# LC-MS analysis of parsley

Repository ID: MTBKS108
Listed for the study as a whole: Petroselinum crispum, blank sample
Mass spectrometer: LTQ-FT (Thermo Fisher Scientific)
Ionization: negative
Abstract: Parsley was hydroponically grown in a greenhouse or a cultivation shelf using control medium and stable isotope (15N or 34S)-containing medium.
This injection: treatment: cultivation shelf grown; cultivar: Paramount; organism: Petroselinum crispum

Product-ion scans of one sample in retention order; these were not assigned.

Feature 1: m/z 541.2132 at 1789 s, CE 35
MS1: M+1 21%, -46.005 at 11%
[522.9947; 489 / 497.2697; 209 / 495.3450; 9999 / 481.4329; 428 / 407.9517; 729 / 386.9949; 768 / 379.2711; 1791 / 361.2734; 1655]

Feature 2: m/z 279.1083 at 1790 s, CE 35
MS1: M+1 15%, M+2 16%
[178.9300; 1413 / 160.9903; 662 / 158.9651; 499 / 143.0642; 703 / 130.9757; 324 / 118.9576; 1020 / 117.0360; 9999 / 112.8963; 922 / 100.9027; 874 / 99.0363; 549 / 88.8691; 682]

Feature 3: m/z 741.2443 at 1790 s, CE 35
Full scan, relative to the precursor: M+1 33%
[696.2335; 209 / 621.1646; 211 / 620.2598; 364 / 465.7666; 428 / 432.3278; 254 / 316.2869; 230 / 310.1541; 7187 / 309.1935; 9999]

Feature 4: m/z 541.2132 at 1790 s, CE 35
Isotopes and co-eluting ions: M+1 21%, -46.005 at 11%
[524.1111; 986 / 522.2674; 534 / 498.3646; 605 / 496.2875; 9999 / 495.5838; 1621 / 481.5518; 814 / 473.2894; 739 / 470.2391; 221 / 444.4921; 376 / 441.1219; 337 / 395.4211; 289 / 380.1587; 1080 / 379.4127; 619 / 267.3260; 842 / 262.0905; 316]

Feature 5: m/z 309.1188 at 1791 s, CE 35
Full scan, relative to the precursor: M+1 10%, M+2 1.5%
[263.1476; 5444 / 261.2952; 381 / 206.9792; 214 / 181.0263; 365 / 178.8839; 3574 / 160.9780; 1824 / 149.0629; 616 / 146.9858; 4641 / 143.0610; 7309 / 130.9593; 2597 / 124.9481; 527 / 118.9903; 9066 / 116.8963; 208 / 115.0268; 279 / 112.9922; 9999 / 100.9492; 5483 / 98.9959; 291 / 95.0574; 458]

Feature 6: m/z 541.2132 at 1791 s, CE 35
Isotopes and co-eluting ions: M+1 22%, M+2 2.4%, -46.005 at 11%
[523.2549; 1468 / 495.3286; 9999 / 493.5651; 386 / 465.2708; 459 / 455.2906; 229 / 437.2512; 203 / 379.3004; 1655 / 361.4255; 300 / 273.2890; 354 / 255.2944; 224 / 225.2617; 211]

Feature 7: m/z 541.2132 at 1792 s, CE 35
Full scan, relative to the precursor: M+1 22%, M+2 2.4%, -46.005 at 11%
[524.0760; 651 / 512.3048; 849 / 497.8645; 397 / 496.8242; 350 / 496.1783; 9999 / 483.7808; 554 / 470.3295; 237 / 464.1763; 296 / 454.0740; 246 / 380.1719; 487 / 361.3506; 265 / 262.0649; 396 / 242.0363; 210]

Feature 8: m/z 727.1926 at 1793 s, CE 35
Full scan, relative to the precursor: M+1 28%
[709.3342; 9999 / 708.7097; 823 / 685.3760; 201 / 623.2928; 1703 / 580.9373; 210 / 405.1000; 398 / 387.1180; 760 / 345.1143; 220 / 321.0718; 397 / 303.1517; 699]

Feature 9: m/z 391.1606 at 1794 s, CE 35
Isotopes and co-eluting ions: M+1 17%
[377.3022; 280 / 373.2675; 386 / 345.1751; 9999 / 235.2225; 213 / 182.9520; 1318 / 178.9953; 1830 / 161.0208; 1274]

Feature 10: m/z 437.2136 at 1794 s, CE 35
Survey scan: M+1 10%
[419.3727; 980 / 400.7007; 257 / 393.2639; 2590 / 391.1825; 2856 / 377.2587; 487 / 365.3191; 945 / 363.2201; 329 / 351.1474; 619 / 347.1798; 381 / 316.2147; 223 / 309.3536; 476 / 308.3144; 596 / 273.2476; 219 / 237.0557; 208 / 218.1717; 9999 / 205.8918; 283 / 205.0411; 343 / 162.8454; 276]

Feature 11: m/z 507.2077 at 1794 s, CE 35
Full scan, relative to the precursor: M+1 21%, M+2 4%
[462.9994; 295 / 461.2812; 9999]

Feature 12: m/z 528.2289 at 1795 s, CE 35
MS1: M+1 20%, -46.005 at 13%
[510.4424; 9999 / 498.3865; 4536 / 484.2021; 7485 / 483.5591; 1878 / 482.3382; 6142 / 449.5015; 1850 / 437.4174; 4199 / 434.2263; 2563 / 413.3616; 3300 / 381.3592; 1921 / 377.1386; 5585 / 352.2648; 3325 / 351.1234; 3708 / 349.0071; 1567 / 330.0731; 1658 / 294.3351; 713 / 271.0411; 771 / 222.0533; 2386 / 215.9888; 1078]

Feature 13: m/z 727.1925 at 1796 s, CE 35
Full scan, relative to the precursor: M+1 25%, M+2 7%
[709.3578; 9999 / 708.7016; 477 / 685.3322; 289 / 623.2311; 1210 / 405.1360; 456 / 387.0257; 948 / 321.1362; 550 / 303.0931; 495]

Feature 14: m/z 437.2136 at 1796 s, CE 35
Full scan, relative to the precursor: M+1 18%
[419.1421; 1813 / 402.9825; 263 / 393.2193; 1111 / 391.2004; 1123 / 390.4378; 361 / 385.3400; 400 / 377.3165; 841 / 322.1940; 327 / 319.1613; 988 / 309.0610; 929 / 303.1424; 359 / 274.9409; 309 / 261.1977; 204 / 256.9818; 216 / 253.7827; 293 / 218.0900; 9999]

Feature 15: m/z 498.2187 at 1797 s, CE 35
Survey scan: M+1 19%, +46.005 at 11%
[480.2690; 1428 / 468.1234; 279 / 462.3432; 1407 / 454.3711; 612 / 453.0052; 245 / 452.0125; 412 / 405.8470; 216 / 380.2741; 399 / 367.0039; 345 / 357.2096; 222 / 355.3213; 227 / 338.1784; 211 / 284.2808; 429 / 279.2037; 9999 / 233.1978; 222 / 218.0149; 4196]

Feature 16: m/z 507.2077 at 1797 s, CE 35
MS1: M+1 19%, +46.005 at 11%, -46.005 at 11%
[489.2967; 388 / 463.3038; 548 / 461.2835; 9999 / 421.3162; 205 / 345.2006; 337]

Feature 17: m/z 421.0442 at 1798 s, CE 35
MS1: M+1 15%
[377.1181; 1861 / 349.1895; 521 / 341.2145; 1566 / 297.1675; 271 / 258.9889; 9999 / 221.0639; 203 / 213.0634; 210 / 179.0160; 250 / 177.0205; 279]

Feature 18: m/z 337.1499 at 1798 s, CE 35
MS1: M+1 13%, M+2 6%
[319.2932; 2910 / 293.2227; 954 / 291.0891; 9760 / 277.2889; 458 / 263.2278; 223 / 246.8903; 213 / 237.8119; 343 / 221.0750; 431 / 219.0204; 242 / 205.1073; 363 / 189.0967; 9999 / 178.8706; 368 / 171.1329; 1050 / 165.0960; 1182 / 161.0741; 345 / 156.9755; 231 / 146.9322; 275 / 136.9622; 265 / 129.0668; 1063 / 127.1173; 480 / 119.1175; 232 / 101.0012; 222]

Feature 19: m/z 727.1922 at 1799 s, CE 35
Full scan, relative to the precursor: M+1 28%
[710.2811; 2990 / 709.2470; 9999 / 624.2687; 249 / 623.2346; 1207 / 581.0910; 208 / 405.0040; 574 / 387.0006; 721 / 321.2173; 568 / 303.1122; 435]

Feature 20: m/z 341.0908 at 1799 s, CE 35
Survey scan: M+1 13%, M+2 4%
[323.3534; 1328 / 297.0766; 461 / 295.1125; 1990 / 249.0772; 970 / 248.1507; 273 / 245.2429; 285 / 209.9583; 256 / 209.0235; 612 / 207.1041; 670 / 179.0320; 7455 / 160.9218; 8349 / 159.0645; 2352 / 148.9772; 1127 / 142.9876; 5014 / 135.1781; 418 / 130.9136; 3198 / 129.0582; 283 / 124.8982; 803 / 118.9599; 9530 / 114.9642; 333 / 113.0077; 9999 / 100.9549; 6655]

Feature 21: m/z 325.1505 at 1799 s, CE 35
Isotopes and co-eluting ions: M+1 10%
[307.1927; 321 / 283.1418; 250 / 281.1167; 361 / 279.2214; 9999 / 162.9449; 460]

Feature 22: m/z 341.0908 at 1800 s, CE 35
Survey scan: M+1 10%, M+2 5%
[323.2668; 341 / 297.2902; 271 / 295.0952; 2005 / 293.0012; 278 / 269.2694; 241 / 249.0805; 3725 / 233.1795; 293 / 208.0610; 297 / 193.0899; 470 / 179.0572; 5668 / 160.9240; 6982 / 158.9788; 1511 / 148.9435; 911 / 143.0257; 6967 / 135.0105; 572 / 130.9612; 3642 / 125.0062; 1747 / 118.9261; 9999 / 112.9898; 9955 / 101.0050; 3891]

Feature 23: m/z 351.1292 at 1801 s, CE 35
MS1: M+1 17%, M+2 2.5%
[333.1526; 291 / 291.0894; 9999 / 261.0236; 2898 / 231.1038; 847 / 189.0465; 7880 / 171.0123; 390 / 126.9990; 220]

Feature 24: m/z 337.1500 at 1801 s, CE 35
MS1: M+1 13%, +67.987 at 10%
[319.0599; 4145 / 307.3674; 333 / 301.1412; 659 / 292.9819; 748 / 291.1740; 9999 / 277.0910; 2035 / 274.9235; 266 / 259.2107; 299 / 249.3080; 346 / 221.1560; 635 / 198.8696; 698 / 193.0060; 427 / 189.0861; 9242 / 175.0579; 509 / 171.0882; 897 / 165.1582; 1428 / 161.0563; 970 / 157.0083; 815 / 139.1793; 315 / 129.0111; 464 / 126.9889; 906 / 112.9768; 438]

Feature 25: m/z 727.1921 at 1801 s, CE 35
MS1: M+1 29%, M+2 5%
[710.2094; 3310 / 709.2202; 9999 / 685.2805; 270 / 624.2521; 310 / 623.2412; 1255 / 405.0872; 880 / 388.0965; 213 / 387.0687; 1108 / 321.0856; 716 / 303.0502; 396]

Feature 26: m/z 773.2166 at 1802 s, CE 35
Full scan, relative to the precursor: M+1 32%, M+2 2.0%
[729.2922; 464 / 431.3121; 915 / 341.1815; 9999]

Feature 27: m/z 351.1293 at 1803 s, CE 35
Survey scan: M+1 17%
[333.1783; 246 / 305.2177; 217 / 291.1533; 9999 / 261.0345; 2961 / 231.1779; 1152 / 189.0703; 8090 / 171.0033; 445 / 128.9870; 247 / 127.1125; 280]

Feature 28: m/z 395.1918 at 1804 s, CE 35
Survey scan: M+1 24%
[377.0791; 4570 / 375.1910; 484 / 349.3239; 9999 / 335.1899; 453 / 305.2427; 541 / 295.1182; 394 / 241.2454; 380 / 233.1963; 3452 / 215.1258; 2069 / 143.0811; 253]

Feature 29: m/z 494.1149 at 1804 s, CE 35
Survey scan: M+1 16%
[476.3422; 754 / 474.9336; 419 / 455.5051; 833 / 450.1140; 826 / 448.3786; 621 / 447.4331; 581 / 446.2155; 207 / 433.5274; 346 / 431.1801; 9999 / 408.0398; 253 / 407.3054; 497 / 406.3054; 835 / 404.1649; 689 / 402.2116; 507 / 384.2910; 298 / 356.2350; 211 / 337.2330; 326 / 332.2899; 315 / 295.3160; 214 / 276.8908; 209]

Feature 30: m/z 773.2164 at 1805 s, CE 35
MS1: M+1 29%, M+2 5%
[754.6618; 360 / 729.2617; 364 / 431.2805; 963 / 341.1678; 9999]
